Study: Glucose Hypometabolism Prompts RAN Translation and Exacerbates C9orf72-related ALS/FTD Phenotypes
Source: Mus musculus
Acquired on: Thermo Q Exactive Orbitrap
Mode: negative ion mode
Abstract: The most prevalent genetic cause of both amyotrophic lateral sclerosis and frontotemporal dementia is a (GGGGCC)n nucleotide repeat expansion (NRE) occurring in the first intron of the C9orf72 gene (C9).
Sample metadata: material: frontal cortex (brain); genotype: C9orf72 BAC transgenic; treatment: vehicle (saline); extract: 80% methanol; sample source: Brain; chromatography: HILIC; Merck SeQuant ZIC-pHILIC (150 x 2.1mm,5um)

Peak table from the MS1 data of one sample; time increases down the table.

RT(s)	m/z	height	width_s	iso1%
197	170.944	3.4e4	12	-
198	172.991	1.8e5	12	-
198	152.978	1.0e5	12	-
198	197.963	9.3e4	12	-
198	213.964	5.2e4	16	-
198	201.918	3.7e4	13	-
198	300.953	2.7e4	9	-
199	285.032	6.2e4	10	-
199	165.055	4.3e4	27	-
199	264.934	3.5e4	9	-
200	210.963	3.4e4	11	-
202	111.020	2.3e5	16	-
202	112.993	1.6e5	12	-
202	132.982	4.5e4	187	-
202	132.868	4.0e4	14	-
202	173.082	3.9e4	9	-
202	115.015	3.5e4	30	-
203	113.018	2.9e5	7	-
203	175.989	4.0e4	19	-
203	139.040	3.1e4	7	-
203	193.108	2.9e4	17	-
204	355.076	2.5e4	15	-
205	118.904	2.1e5	7	-
206	181.062	1.2e5	20	-
206	135.031	4.4e4	15	-
206	175.044	2.2e4	106	-
208	360.239	2.4e4	5	-
208	215.038	2.2e4	10	-
209	116.035	2.2e5	24	-
209	287.002	8.4e4	21	-
210	171.077	2.4e4	99	-
210	141.092	2.4e4	101	-
210	157.062	2.2e4	120	-
211	120.901	1.2e5	15	-
211	114.936	8.3e4	28	-
211	354.105	6.3e4	28	-
211	164.891	6.1e4	14	-
211	271.057	3.1e4	23	-
211	115.051	2.5e4	26	-
213	160.897	2.1e5	14	-
213	162.894	1.9e5	14	-
213	222.897	6.0e4	10	-
213	224.894	5.6e4	13	-
213	204.970	5.1e4	106	-
214	121.004	2.2e4	16	-
215	241.083	1.5e5	22	13
215	301.104	1.4e5	21	12
215	114.936	8.5e4	7	-
215	304.079	2.4e4	23	-
217	277.059	4.9e4	21	-
217	199.007	4.8e4	17	-
217	186.113	3.7e4	37	-
217	125.900	3.4e4	20	-
217	286.974	2.3e4	99	-
218	128.040	2.6e4	9	-
219	127.004	5.5e4	104	-
222	174.023	2.7e4	16	-
222	149.061	2.4e4	37	-
223	128.039	3.8e4	29	-
223	119.040	2.8e4	26	-
226	205.035	2.0e5	20	8
230	119.030	3.0e4	22	-
231	99.006	2.8e5	107	-
231	211.072	2.4e4	26	-
233	171.012	3.5e4	18	-
235	98.949	2.6e4	11	-
237	308.100	5.1e4	20	-
237	248.079	4.8e4	20	-
237	173.118	2.7e4	42	-
238	129.030	7.2e4	18	-
238	164.035	5.4e4	41	-
238	128.030	2.3e4	23	-
240	188.986	2.4e5	14	7
241	236.093	3.2e4	31	-
242	159.066	8.5e4	23	-
245	202.108	5.0e4	30	-
245	173.987	3.3e4	14	-
246	135.031	4.1e4	81	-
248	87.020	7.8e4	16	-
250	125.900	3.5e4	20	-
250	237.062	2.7e4	15	-
252	206.082	3.5e4	29	-
252	119.031	2.6e4	42	-
253	132.075	4.5e4	24	-
260	159.030	5.1e4	26	-
265	168.999	2.9e4	20	-
267	261.134	4.6e4	24	-
267	222.026	3.7e4	20	-
268	172.098	5.0e4	31	-
269	166.051	2.2e5	15	9
271	119.038	4.1e4	26	-
272	287.088	1.3e5	16	14
272	290.063	3.5e4	16	-
272	161.064	2.8e4	18	-
273	227.067	2.1e5	18	11
273	263.044	6.9e4	16	-
273	127.076	3.0e4	49	-
273	265.041	2.3e4	16	-
275	122.072	3.1e4	101	-
279	110.989	3.0e4	15	-
